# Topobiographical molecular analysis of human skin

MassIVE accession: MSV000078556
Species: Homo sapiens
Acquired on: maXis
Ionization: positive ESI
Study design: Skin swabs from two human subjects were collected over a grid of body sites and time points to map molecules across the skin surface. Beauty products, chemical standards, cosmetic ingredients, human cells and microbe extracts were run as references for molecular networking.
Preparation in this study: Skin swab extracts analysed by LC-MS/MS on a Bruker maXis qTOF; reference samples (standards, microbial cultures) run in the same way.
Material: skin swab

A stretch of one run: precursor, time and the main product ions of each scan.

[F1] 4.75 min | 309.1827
|m/z|rel. int.|
|---|---|
|162.0663|100.0|
|277.1200|79.1|
|235.0762|74.1|
|137.0604|65.8|
|185.0967|63.6|
|161.0593|62.7|
|107.0495|61.1|
|133.0645|52.2|
|229.0857|50.0|
|255.1016|48.4|
|163.0731|45.6|
|267.1009|43.7|
|147.0799|39.9|
|147.0434|36.1|
|249.1255|36.1|
|102.0461|28.8|
|179.0818|25.3|
|178.0786|25.0|

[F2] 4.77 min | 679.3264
|m/z|rel. int.|
|---|---|
|365.1361|100.0|
|337.1047|64.6|
|366.1386|23.5|
|338.1133|19.6|
|228.1279|8.0|
|511.5477|6.8|
|462.1075|6.5|
|580.8580|5.9|
|610.3989|5.9|
|506.1971|5.7|
|510.0379|5.7|
|537.2881|5.7|
|240.0512|5.5|
|387.2237|5.5|
|121.0615|5.3|
|319.1967|5.3|
|444.0841|5.3|
|677.3789|5.3|

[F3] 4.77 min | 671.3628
|m/z|rel. int.|
|---|---|
|669.2734|100.0|
|143.0838|22.5|
|651.3151|16.3|
|668.3397|15.9|
|629.2341|15.2|
|155.0655|14.9|
|554.8444|12.3|
|650.2873|11.2|
|621.3374|10.9|
|627.2408|10.9|
|144.1112|10.5|
|186.1311|10.5|
|191.1390|10.5|
|650.3257|10.1|
|200.1560|9.8|
|300.1655|9.8|
|379.6939|9.8|
|523.6832|9.8|

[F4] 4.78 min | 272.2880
|m/z|rel. int.|
|---|---|
|254.2457|100.0|
|255.2514|21.8|
|236.2379|10.9|
|100.0741|10.3|
|224.2363|9.6|
|109.0981|6.2|
|124.1212|6.0|
|237.1837|5.7|
|121.1016|5.5|
|148.1198|4.4|
|125.0927|3.8|
|141.0676|3.8|
|165.0690|3.8|
|205.1211|3.8|
|104.0596|3.6|
|117.0526|3.6|
|203.1695|3.6|
|230.2256|3.6|

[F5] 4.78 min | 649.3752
|m/z|rel. int.|
|---|---|
|337.1046|100.0|
|155.0682|49.3|
|338.1068|28.4|
|111.0434|21.7|
|217.1042|17.0|
|605.2908|16.2|
|336.2209|11.7|
|156.0738|11.1|
|467.2300|10.9|
|321.2101|10.3|
|199.1092|9.8|
|365.1469|9.8|
|272.1416|8.6|
|596.3456|8.1|
|373.0981|7.8|
|647.4022|7.8|
|123.0426|7.5|
|423.1816|7.5|

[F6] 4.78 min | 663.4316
|m/z|rel. int.|
|---|---|
|649.3031|100.0|
|155.0698|97.6|
|650.3106|26.4|
|173.0823|24.2|
|217.1050|15.8|
|527.2542|13.9|
|111.0431|13.6|
|349.1967|13.6|
|127.0728|13.0|
|245.1462|13.0|
|347.1763|12.5|
|113.0596|12.2|
|287.1581|12.2|
|427.1129|11.7|
|131.0850|11.1|
|143.0891|9.5|
|227.1398|9.5|
|366.1478|9.5|

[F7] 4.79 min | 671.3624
|m/z|rel. int.|
|---|---|
|669.2726|100.0|
|455.1810|15.8|
|651.3252|15.5|
|652.3112|13.6|
|169.0984|11.9|
|163.0741|11.6|
|227.1467|11.0|
|449.2687|11.0|
|610.2609|10.7|
|361.1972|10.5|
|141.0652|9.6|
|639.3433|9.6|
|650.3001|9.6|
|155.0673|9.3|
|472.5378|9.3|
|575.0834|9.3|
|401.2484|9.0|
|489.8823|9.0|

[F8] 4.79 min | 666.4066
|m/z|rel. int.|
|---|---|
|649.3069|100.0|
|155.0695|66.1|
|650.3104|45.3|
|347.1923|27.4|
|527.2485|25.9|
|217.1091|19.8|
|421.2491|19.0|
|467.2309|18.6|
|173.0814|17.5|
|123.0823|16.4|
|587.2767|15.6|
|427.2297|15.2|
|528.2455|15.2|
|107.0437|14.8|
|111.0442|14.8|
|227.1438|14.1|
|666.4009|13.7|
|143.0861|13.3|

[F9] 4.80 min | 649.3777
|m/z|rel. int.|
|---|---|
|337.1038|100.0|
|155.0698|38.9|
|335.2208|30.1|
|338.1093|22.2|
|143.0851|14.4|
|173.0760|14.1|
|337.2439|13.4|
|647.4081|12.7|
|131.0842|12.4|
|467.2395|12.4|
|527.2423|11.8|
|287.1584|11.4|
|111.0443|10.8|
|315.1253|10.8|
|336.2173|10.5|
|407.2012|10.5|
|605.2732|10.5|
|203.1467|9.1|

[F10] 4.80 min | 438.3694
|m/z|rel. int.|
|---|---|
|139.0746|100.0|
|436.2815|91.4|
|403.2821|80.8|
|294.9012|68.1|
|208.1074|57.4|
|355.1843|57.4|
|205.1266|55.3|
|435.2750|55.3|
|133.0636|53.2|
|179.1401|53.2|
|189.1134|53.2|
|341.1656|53.2|
|361.2120|53.2|
|121.0655|51.0|
|187.1060|51.0|
|227.1317|51.0|
|240.1649|51.0|
|334.1730|51.0|

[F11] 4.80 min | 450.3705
|m/z|rel. int.|
|---|---|
|414.3017|100.0|
|415.3003|29.8|
|95.0458|18.3|
|339.2763|15.3|
|340.2689|15.3|
|119.0869|14.9|
|259.0106|11.5|
|105.0659|11.1|
|135.1201|10.3|
|138.0939|9.5|
|158.0800|9.5|
|163.0723|9.5|
|307.1672|9.5|
|191.0345|9.2|
|274.2479|9.2|
|413.1719|9.2|
|219.1842|8.8|
|240.1187|8.8|

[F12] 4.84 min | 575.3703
|m/z|rel. int.|
|---|---|
|337.1036|100.0|
|261.1084|86.6|
|365.1359|40.2|
|387.2014|24.5|
|557.2969|23.5|
|539.2823|21.6|
|335.2152|19.0|
|227.1272|18.6|
|338.1099|17.0|
|369.1903|14.7|
|401.2179|13.4|
|559.3632|13.4|
|213.1141|13.1|
|558.3009|12.4|
|540.2979|12.1|
|366.1453|11.4|
|415.2333|10.8|
|221.1533|10.5|

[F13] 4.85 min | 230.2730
|m/z|rel. int.|
|---|---|
|212.2359|100.0|
|105.0323|84.5|
|150.0642|66.2|
|151.1476|46.5|
|213.2398|45.0|
|110.1056|40.8|
|212.1798|36.6|
|213.1656|36.6|
|214.1857|36.6|
|95.0439|35.2|
|210.1603|35.2|
|228.2316|35.2|
|106.0382|33.8|
|131.1259|33.8|
|177.0996|32.4|
|143.0724|31.0|
|151.0620|31.0|
|228.2721|31.0|

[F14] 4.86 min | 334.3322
|m/z|rel. int.|
|---|---|
|149.0582|100.0|
|332.3151|97.9|
|105.0329|34.7|
|111.0799|13.1|
|150.0613|12.7|
|316.2879|12.0|
|197.1390|10.7|
|317.6743|9.6|
|143.0915|8.9|
|294.1473|8.9|
|316.1842|8.6|
|161.0299|8.2|
|233.1489|8.2|
|273.0836|8.2|
|230.2919|7.9|
|295.1267|7.9|
|305.1322|7.9|
|311.0403|7.9|

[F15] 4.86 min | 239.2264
|m/z|rel. int.|
|---|---|
|163.0757|100.0|
|105.0329|66.5|
|211.2052|29.6|
|123.1154|12.9|
|237.1876|12.9|
|95.0905|12.3|
|164.0772|10.5|
|112.1238|7.8|
|117.0945|7.8|
|145.0195|7.8|
|142.1394|7.2|
|175.0287|7.2|
|190.0712|7.2|
|221.1888|7.2|
|227.1246|7.2|
|140.1105|6.9|
|149.0916|6.9|
|193.1922|6.9|

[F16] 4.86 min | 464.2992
|m/z|rel. int.|
|---|---|
|147.1159|100.0|
|387.2018|60.9|
|105.0714|23.9|
|119.0848|23.3|
|327.1768|21.9|
|207.1362|21.0|
|148.1207|18.1|
|107.0855|15.2|
|149.0601|12.5|
|388.2097|12.0|
|225.1466|11.7|
|91.0531|11.1|
|462.2908|10.8|
|333.1926|8.7|
|294.2052|8.2|
|221.1638|7.9|
|252.1896|7.9|
|258.1986|7.9|

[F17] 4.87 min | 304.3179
|m/z|rel. int.|
|---|---|
|286.2740|100.0|
|268.2630|53.9|
|256.2639|31.6|
|269.2660|21.3|
|287.2815|18.8|
|113.0605|13.8|
|257.2776|13.5|
|212.1046|10.3|
|173.1479|9.2|
|203.1735|9.2|
|245.0757|9.2|
|273.1133|9.2|
|230.2588|8.9|
|274.1328|8.9|
|290.1002|8.9|
|137.0539|8.5|
|249.1112|8.5|
|121.1074|8.2|

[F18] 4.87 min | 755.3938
|m/z|rel. int.|
|---|---|
|167.0842|100.0|
|253.1599|89.8|
|695.2936|85.5|
|365.1340|75.4|
|455.1950|69.6|
|515.2209|65.2|
|456.1971|62.3|
|508.7721|59.4|
|254.1636|58.0|
|285.1223|56.5|
|181.0988|55.1|
|575.2477|55.1|
|159.1157|53.6|
|93.0686|52.2|
|129.0682|52.2|
|145.0636|49.3|
|195.1169|47.8|
|753.3002|46.4|

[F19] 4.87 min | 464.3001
|m/z|rel. int.|
|---|---|
|147.1167|100.0|
|387.2003|44.5|
|207.1371|31.2|
|388.2069|24.5|
|327.1762|19.3|
|149.1305|12.6|
|148.1182|12.1|
|105.0691|10.9|
|208.1435|10.2|
|267.1604|8.8|
|261.1114|8.6|
|119.0846|8.3|
|389.1956|8.1|
|217.1229|7.1|
|307.1709|6.9|
|309.6638|6.9|
|245.0983|6.7|
|133.0981|6.4|

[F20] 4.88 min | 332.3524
|m/z|rel. int.|
|---|---|
|149.0592|100.0|
|105.0340|17.3|
|150.0650|14.8|
|205.1211|9.2|
|295.2259|8.1|
|315.2165|7.9|
|279.2344|6.7|
|149.1305|6.2|
|173.1155|5.8|
|265.2198|5.8|
|289.0987|5.6|
|269.1390|5.4|
|202.1308|5.2|
|236.0999|5.2|
|277.1862|5.0|
|279.1971|5.0|
|161.1318|4.8|
|183.1082|4.8|

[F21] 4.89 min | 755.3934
|m/z|rel. int.|
|---|---|
|253.1584|100.0|
|515.2186|98.1|
|129.0688|92.5|
|695.2998|84.9|
|105.0700|79.3|
|453.2683|69.8|
|475.4857|67.9|
|195.1131|64.1|
|615.2943|62.3|
|180.0940|60.4|
|207.1185|60.4|
|193.0991|56.6|
|217.1082|56.6|
|226.1201|56.6|
|141.0704|54.7|
|144.1159|54.7|
|165.1302|54.7|
|374.2002|54.7|

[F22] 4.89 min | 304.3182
|m/z|rel. int.|
|---|---|
|195.1092|100.0|
|286.2766|92.5|
|256.2627|80.0|
|135.1149|67.5|
|204.0744|65.0|
|113.0647|62.5|
|151.0693|62.5|
|151.1109|62.5|
|119.0658|60.0|
|165.1302|60.0|
|265.1711|60.0|
|283.0223|60.0|
|122.0763|57.5|
|140.0611|57.5|
|181.0826|57.5|
|185.1396|57.5|
|239.0508|57.5|
|222.1211|55.0|

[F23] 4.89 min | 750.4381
|m/z|rel. int.|
|---|---|
|613.2855|100.0|
|553.2642|81.5|
|673.3113|64.8|
|373.2022|62.1|
|313.1747|58.3|
|253.1557|57.4|
|195.1184|44.4|
|695.4633|41.7|
|434.2333|38.9|
|193.1015|37.0|
|180.0941|36.1|
|117.0716|35.2|
|153.0724|35.2|
|614.2880|34.3|
|181.0941|31.5|
|314.1876|30.6|
|392.2226|30.6|
|554.2707|30.6|

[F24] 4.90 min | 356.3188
|m/z|rel. int.|
|---|---|
|297.2061|100.0|
|298.2078|33.9|
|195.1732|31.5|
|213.1830|20.4|
|163.0742|12.3|
|299.2234|5.1|
|196.1723|4.9|
|144.1003|4.0|
|194.1052|3.7|
|214.1844|3.0|
|309.1776|2.8|
|202.2353|2.7|
|340.2865|2.7|
|127.0756|2.5|
|176.0534|2.5|
|177.1657|2.5|
|277.2158|2.5|
|340.0685|2.5|

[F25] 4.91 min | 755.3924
|m/z|rel. int.|
|---|---|
|195.1179|100.0|
|129.0698|81.7|
|455.1979|73.1|
|253.1571|59.1|
|131.0879|53.7|
|117.0697|50.5|
|91.0540|48.4|
|753.2736|47.3|
|157.1007|46.2|
|395.1691|46.2|
|192.0939|39.8|
|135.0795|36.5|
|374.2163|36.5|
|753.3132|36.5|
|254.1628|35.5|
|128.0642|34.4|
|209.1309|34.4|
|313.1804|34.4|

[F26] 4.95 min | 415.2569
|m/z|rel. int.|
|---|---|
|119.0848|100.0|
|135.0803|26.3|
|341.1995|18.1|
|200.1147|10.6|
|271.2074|8.9|
|401.2683|8.9|
|209.1124|8.5|
|292.1320|8.5|
|107.0844|8.2|
|115.0572|8.2|
|227.1107|8.2|
|103.0540|7.8|
|120.0899|7.8|
|255.1533|7.8|
|281.1790|7.8|
|153.0847|7.5|
|173.1216|7.5|
|295.1539|7.5|

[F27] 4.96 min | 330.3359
|m/z|rel. int.|
|---|---|
|149.0596|100.0|
|294.2790|39.1|
|105.0326|12.9|
|295.2798|11.6|
|150.0611|7.9|
|312.2898|7.1|
|277.2172|6.7|
|155.1086|6.2|
|264.2694|6.1|
|277.2563|4.8|
|292.2636|4.4|
|179.1399|4.0|
|217.1219|3.7|
|251.2388|3.6|
|265.2749|3.6|
|328.2643|3.3|
|296.2890|3.2|
|313.2927|2.9|

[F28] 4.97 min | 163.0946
|m/z|rel. int.|
|---|---|
|105.0334|100.0|
|151.0717|10.4|
|139.9835|8.8|
|143.0415|8.8|
|107.0684|8.5|
|121.0657|8.1|
|145.9235|8.1|
|121.0985|7.7|
|123.0800|7.7|
|106.0368|6.5|

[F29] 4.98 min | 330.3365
|m/z|rel. int.|
|---|---|
|149.0603|100.0|
|294.2777|29.4|
|105.0326|24.6|
|295.2830|12.2|
|295.2230|11.8|
|132.0953|10.0|
|277.2169|9.4|
|262.2489|9.1|
|176.9832|8.1|
|100.9716|7.6|
|313.2848|7.2|
|215.1761|6.8|
|220.1036|6.1|
|184.1022|5.7|
|293.2191|5.7|
|213.1685|5.4|
|119.0854|5.2|
|171.1007|5.2|

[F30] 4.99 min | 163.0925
|m/z|rel. int.|
|---|---|
|105.0329|100.0|
|143.0034|7.7|
|147.1172|7.1|
|135.0468|6.8|
|139.9764|5.7|
|160.9895|5.7|
|106.0361|5.1|

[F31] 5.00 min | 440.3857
|m/z|rel. int.|
|---|---|
|239.1599|100.0|
|424.2539|73.3|
|141.0936|66.7|
|145.1058|62.2|
|189.1164|60.0|
|254.1383|60.0|
|264.0942|60.0|
|148.0835|57.8|
|298.1848|57.8|
|267.1645|55.6|
|125.1020|53.3|
|165.0843|53.3|
|174.2038|53.3|
|194.1635|53.3|
|245.1357|53.3|
|279.2336|53.3|
|333.2325|53.3|
|433.3317|53.3|

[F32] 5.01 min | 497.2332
|m/z|rel. int.|
|---|---|
|261.1072|100.0|
|463.3042|35.6|
|337.1075|31.7|
|495.3322|28.7|
|394.2051|26.7|
|133.0958|24.7|
|398.7555|24.7|
|245.0703|23.8|
|446.2609|23.8|
|476.1668|23.8|
|105.0354|22.8|
|113.0964|22.8|
|122.0346|22.8|
|495.3853|22.8|
|98.9739|21.8|
|233.0761|21.8|
|310.0523|21.8|
|339.6508|21.8|

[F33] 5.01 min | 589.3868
|m/z|rel. int.|
|---|---|
|401.2158|100.0|
|415.2339|60.3|
|227.1286|52.2|
|553.3027|51.5|
|571.3119|47.6|
|213.1116|38.2|
|383.2083|33.1|
|402.2166|31.2|
|535.2963|28.3|
|397.2180|21.7|
|572.3167|21.3|
|416.2390|18.4|
|554.3023|16.0|
|171.0998|15.1|
|214.1130|13.6|
|125.0952|12.7|
|555.3088|12.1|
|107.0882|11.4|

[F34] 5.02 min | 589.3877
|m/z|rel. int.|
|---|---|
|401.2174|100.0|
|553.2991|81.2|
|227.1278|60.5|
|383.2102|52.2|
|571.3114|48.2|
|415.2318|47.5|
|397.2191|33.2|
|213.1120|28.9|
|554.3079|28.6|
|572.3142|28.4|
|402.2180|27.9|
|125.0950|25.4|
|573.3252|23.4|
|228.1306|17.1|
|535.2858|16.8|
|245.1367|15.8|
|555.3214|15.3|
|416.2358|14.8|

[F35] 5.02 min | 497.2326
|m/z|rel. int.|
|---|---|
|261.1108|100.0|
|257.1455|20.3|
|347.1891|15.6|
|241.1582|13.5|
|346.0897|13.5|
|291.2001|13.0|
|153.0957|12.5|
|247.0883|12.5|
|362.2071|12.5|
|444.3143|12.5|
|127.0735|12.0|
|233.0808|12.0|
|235.0289|12.0|
|406.0060|12.0|
|483.3260|12.0|
|187.1035|11.5|
|213.1309|11.5|
|229.2027|11.5|

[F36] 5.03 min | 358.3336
|m/z|rel. int.|
|---|---|
|163.0755|100.0|
|105.0320|34.4|
|299.2212|18.7|
|164.0779|16.8|
|340.2820|14.0|
|322.2766|9.2|
|341.2927|7.3|
|223.1286|6.9|
|209.1557|6.0|
|258.0454|5.6|
|226.1263|5.4|
|241.1471|5.4|
|177.0574|5.2|
|227.1019|5.2|
|326.6851|5.2|
|149.0965|4.9|
|189.1241|4.9|
|261.0916|4.9|

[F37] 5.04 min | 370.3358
|m/z|rel. int.|
|---|---|
|311.2213|100.0|
|368.2795|58.8|
|144.1056|40.4|
|351.2229|32.3|
|274.1451|30.9|
|217.0520|29.4|
|335.2136|23.5|
|312.2216|22.1|
|267.2149|19.9|
|306.2517|19.9|
|127.0735|19.1|
|163.0735|18.4|
|197.1168|18.4|
|193.1537|17.6|
|230.0688|17.6|
|269.1130|17.6|
|292.1085|17.6|
|306.1404|17.6|

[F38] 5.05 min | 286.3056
|m/z|rel. int.|
|---|---|
|268.2628|100.0|
|269.2672|29.4|
|238.2510|21.8|
|234.1458|7.1|
|111.1135|6.4|
|243.1011|6.4|
|179.0711|6.2|
|223.1316|6.2|
|91.0589|5.9|
|97.0979|5.7|
|217.1911|5.7|
|226.2518|5.7|
|105.0680|5.2|
|228.0618|5.2|
|99.0788|5.0|
|125.0955|5.0|
|129.0557|5.0|
|187.1470|5.0|

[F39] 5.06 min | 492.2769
|m/z|rel. int.|
|---|---|
|149.0592|100.0|
|193.0858|98.0|
|341.1022|55.6|
|117.0904|46.7|
|105.0328|41.7|
|149.0226|13.4|
|265.1053|12.1|
|118.0950|11.9|
|342.1021|10.4|
|194.0898|9.9|
|267.1075|9.6|
|106.0373|9.3|
|399.1462|9.3|
|150.0590|8.8|
|211.0957|8.3|
|490.3051|8.3|
|333.1019|8.1|
|465.3781|8.1|

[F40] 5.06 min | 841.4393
|m/z|rel. int.|
|---|---|
|541.2458|100.0|
|838.4014|89.3|
|221.1347|86.2|
|105.0708|73.4|
|339.1978|61.7|
|195.1183|57.5|
|279.1723|54.2|
|169.1010|50.0|
|193.1038|48.9|
|91.0550|46.8|
|181.0990|45.7|
|481.2226|45.7|
|201.1258|44.7|
|207.1121|44.7|
|143.0677|42.6|
|167.0880|42.6|
|179.0816|42.6|
|185.0917|42.6|

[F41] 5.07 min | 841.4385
|m/z|rel. int.|
|---|---|
|279.1737|100.0|
|221.1314|96.1|
|181.1002|84.2|
|95.0537|73.7|
|129.0664|73.7|
|601.2509|71.0|
|661.2873|67.1|
|193.0998|59.2|
|105.0680|52.6|
|191.0858|52.6|
|400.2137|52.6|
|107.0505|51.3|
|141.0698|51.3|
|117.0619|50.0|
|131.0841|48.7|
|197.1343|47.4|
|837.3948|47.4|
|199.1219|46.0|

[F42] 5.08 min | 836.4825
|m/z|rel. int.|
|---|---|
|699.3234|100.0|
|639.3065|80.2|
|119.0833|73.6|
|399.2148|59.3|
|195.1139|54.9|
|700.3229|53.8|
|193.1021|51.6|
|279.1747|49.4|
|339.2050|43.9|
|135.0754|42.9|
|237.1615|42.9|
|759.3558|42.9|
|141.0664|41.8|
|261.1655|39.6|
|481.2186|37.3|
|234.1337|34.1|
|519.2643|34.1|
|709.4086|31.9|

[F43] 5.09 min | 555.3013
|m/z|rel. int.|
|---|---|
|131.0834|100.0|
|145.0996|75.2|
|129.0676|44.3|
|495.2149|44.3|
|245.1427|39.2|
|363.1993|39.2|
|537.3398|39.2|
|234.1562|35.0|
|496.2384|33.0|
|234.1003|28.9|
|115.0570|27.8|
|113.0606|26.8|
|153.0996|26.8|
|337.1112|26.8|
|553.3077|26.8|
|122.0721|25.8|
|130.0814|25.8|
|145.0593|25.8|

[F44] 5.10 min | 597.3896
|m/z|rel. int.|
|---|---|
|595.3438|100.0|
|125.0928|21.4|
|542.3483|19.0|
|227.1275|17.9|
|434.2526|17.3|
|93.0715|16.1|
|229.0989|16.1|
|373.1853|16.1|
|167.1035|15.5|
|295.2295|14.9|
|311.1493|14.9|
|370.2198|14.9|
|469.3198|14.9|
|552.2720|14.9|
|565.3928|14.9|
|247.1173|14.3|
|366.1836|14.3|
|197.0276|13.7|

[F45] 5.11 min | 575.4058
|m/z|rel. int.|
|---|---|
|337.1039|100.0|
|227.1287|85.1|
|387.2378|79.7|
|415.2333|63.4|
|557.3329|59.9|
|261.1098|50.4|
|539.3216|47.2|
|369.2271|43.3|
|245.1379|37.9|
|365.1345|34.8|
|388.2381|32.3|
|338.1099|24.9|
|416.2381|24.2|
|399.2352|23.6|
|397.2183|18.6|
|537.3397|17.1|
|228.1315|16.0|
|125.0945|14.7|

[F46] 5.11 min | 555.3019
|m/z|rel. int.|
|---|---|
|337.1024|100.0|
|321.1067|95.5|
|129.0693|66.7|
|338.1157|57.6|
|553.3392|53.0|
|291.1987|50.0|
|537.3481|48.5|
|491.2130|47.0|
|371.1923|44.0|
|539.3451|44.0|
|316.9664|40.9|
|535.3322|40.9|
|92.0558|39.4|
|131.0864|37.9|
|349.2076|37.9|
|350.2375|37.9|
|365.2408|37.9|
|194.1221|36.4|

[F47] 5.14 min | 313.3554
|m/z|rel. int.|
|---|---|
|149.0600|100.0|
|268.2629|30.1|
|105.0332|19.8|
|150.0636|14.2|
|277.2146|12.5|
|269.2672|9.6|
|295.2260|9.4|
|209.1158|6.5|
|279.2357|6.0|
|269.0808|5.6|
|137.1317|5.0|
|282.1273|5.0|
|294.2762|5.0|
|111.0823|4.8|
|131.8512|4.8|
|141.1199|4.6|
|175.0712|4.6|
|179.1352|4.6|

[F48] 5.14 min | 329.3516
|m/z|rel. int.|
|---|---|
|149.0602|100.0|
|268.2624|71.1|
|105.0334|43.8|
|277.2164|23.5|
|269.2657|21.5|
|153.0924|14.2|
|211.1332|14.2|
|327.2050|10.8|
|198.0729|10.4|
|256.1236|10.4|
|310.2140|10.0|
|154.1002|9.6|
|191.1421|9.6|
|247.1199|9.6|
|248.8544|9.6|
|218.1294|9.2|
|218.1646|9.2|
|130.0901|8.8|

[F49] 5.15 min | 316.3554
|m/z|rel. int.|
|---|---|
|149.0593|100.0|
|105.0325|25.9|
|150.0621|11.6|
|314.3268|9.0|
|282.2779|8.0|
|261.2138|7.6|
|106.0854|7.4|
|281.2094|6.9|
|300.2916|6.7|
|204.0946|6.1|
|283.1953|5.3|
|251.0545|4.8|
|120.0530|4.6|
|211.1676|4.6|
|250.1418|4.6|
|269.2640|4.6|
|106.0035|4.4|
|212.0584|4.4|

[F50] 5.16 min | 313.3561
|m/z|rel. int.|
|---|---|
|149.0592|100.0|
|268.2646|41.1|
|105.0333|28.3|
|294.2802|12.9|
|177.1290|10.1|
|165.1228|6.0|
|200.1544|6.0|
|221.0045|6.0|
|285.2053|6.0|
|297.2245|6.0|
|195.0956|5.7|
|261.0821|5.7|
|106.0875|5.5|
|224.0920|5.5|
|266.8090|5.5|
|103.0542|5.3|
|105.0701|5.3|
|134.1048|5.3|

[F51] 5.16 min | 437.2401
|m/z|rel. int.|
|---|---|
|435.2702|100.0|
|194.1027|28.9|
|344.8224|28.1|
|418.2274|28.1|
|166.0361|27.2|
|243.0984|26.3|
|248.1033|26.3|
|368.7104|26.3|
|233.0769|25.4|
|265.1812|25.4|
|175.0684|24.6|
|296.6763|23.7|
|141.0961|22.8|
|185.0993|21.9|
|277.1434|21.1|
|279.2358|21.1|
|293.1255|21.1|
|353.1569|21.1|

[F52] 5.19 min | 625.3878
|m/z|rel. int.|
|---|---|
|337.1042|100.0|
|227.1292|28.2|
|338.1076|25.2|
|233.0776|16.4|
|97.1010|16.0|
|310.2426|14.5|
|288.2495|13.7|
|435.2830|13.7|
|337.2330|13.0|
|623.2628|12.2|
|171.0976|10.7|
|137.0445|9.9|
|339.1122|9.9|
|568.3093|9.9|
|263.0579|9.5|
|421.8206|9.5|
|587.3278|9.5|
|93.0656|9.2|

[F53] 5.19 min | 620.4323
|m/z|rel. int.|
|---|---|
|415.2325|100.0|
|585.3286|84.1|
|227.1274|81.6|
|567.3162|63.2|
|397.2189|56.8|
|337.1046|47.6|
|416.2362|42.5|
|586.3252|29.2|
|228.1293|24.1|
|107.0873|23.8|
|603.3347|23.5|
|398.2249|21.3|
|125.0973|18.1|
|337.2339|16.8|
|365.1378|16.2|
|335.1842|10.8|
|335.2146|10.8|
|568.3203|10.5|

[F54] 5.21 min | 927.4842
|m/z|rel. int.|
|---|---|
|924.0208|100.0|
|507.2348|94.2|
|195.1125|89.9|
|119.0810|84.1|
|157.0975|73.9|
|923.0222|72.5|
|305.1920|65.2|
|567.2690|60.9|
|131.0868|59.4|
|117.0685|56.5|
|143.0784|55.1|
|247.1456|55.1|
|747.3181|55.1|
|924.4355|52.2|
|179.0846|50.7|
|207.1222|50.7|
|221.1338|50.7|
|365.2117|49.3|

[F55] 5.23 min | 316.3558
|m/z|rel. int.|
|---|---|
|149.0595|100.0|
|105.0330|59.1|
|163.0724|23.5|
|150.0640|19.7|
|201.0976|8.6|
|309.7374|8.1|
|164.0759|7.8|
|179.1934|7.8|
|106.0346|7.3|
|111.0779|6.7|
|112.9654|6.7|
|234.2309|6.7|
|201.1907|6.5|
|261.2127|6.5|
|91.0551|6.2|
|121.1083|6.2|
|286.1248|6.2|
|298.3187|6.2|

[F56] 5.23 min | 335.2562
|m/z|rel. int.|
|---|---|
|149.0615|100.0|
|106.0382|51.8|
|280.2302|51.8|
|229.0837|48.2|
|156.0782|44.6|
|105.0639|42.9|
|117.0526|42.9|
|133.1096|42.9|
|201.0779|42.9|
|204.1172|42.9|
|153.0922|41.1|
|209.0493|41.1|
|257.9687|41.1|
|140.0494|39.3|
|171.0327|39.3|
|259.9812|39.3|
|333.1997|39.3|
|90.9242|37.5|

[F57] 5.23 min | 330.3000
|m/z|rel. int.|
|---|---|
|149.0593|100.0|
|105.0331|30.5|
|277.2177|23.4|
|150.0656|12.8|
|155.1071|9.2|
|147.1187|8.9|
|287.1481|8.5|
|139.1113|8.3|
|211.1299|7.8|
|195.1376|6.9|
|280.2371|6.9|
|133.1036|6.7|
|139.0700|6.7|
|249.2305|6.2|
|184.9152|5.7|
|235.0546|5.7|
|278.2212|5.7|
|296.2281|5.7|

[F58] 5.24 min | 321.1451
|m/z|rel. int.|
|---|---|
|176.0825|100.0|
|151.0728|44.4|
|185.0988|43.6|
|133.0657|38.9|
|107.0485|30.8|
|281.1168|29.9|
|177.0889|26.5|
|295.1714|25.7|
|136.0508|25.2|
|269.1175|20.9|
|319.1927|20.5|
|147.0827|20.1|
|103.0500|19.2|
|105.0743|17.1|
|115.0507|17.1|
|241.0809|16.7|
|155.0813|16.2|
|144.0560|15.8|

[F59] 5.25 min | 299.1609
|m/z|rel. int.|
|---|---|
|163.0753|100.0|
|105.0329|56.8|
|281.2093|42.5|
|279.2256|21.7|
|263.2013|19.1|
|164.0807|13.1|
|106.0370|12.9|
|282.2177|11.7|
|91.0551|10.3|
|143.1795|7.4|
|119.0889|7.2|
|177.0888|7.2|
|107.0335|6.4|
|193.1508|6.4|
|178.0972|6.2|
|215.0216|6.0|
|149.1013|5.5|
|172.1056|5.5|

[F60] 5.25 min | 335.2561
|m/z|rel. int.|
|---|---|
|150.0641|100.0|
|149.0576|64.5|
|239.7708|41.8|
|294.1609|39.2|
|262.1624|38.0|
|333.2028|35.4|
|150.9814|31.6|
|198.1229|31.6|
|235.1690|31.6|
|317.2174|31.6|
|93.0350|30.4|
|95.0846|30.4|
|159.1608|30.4|
|221.1047|30.4|
|239.1308|30.4|
|273.1099|30.4|
|274.1262|30.4|
|280.2498|30.4|
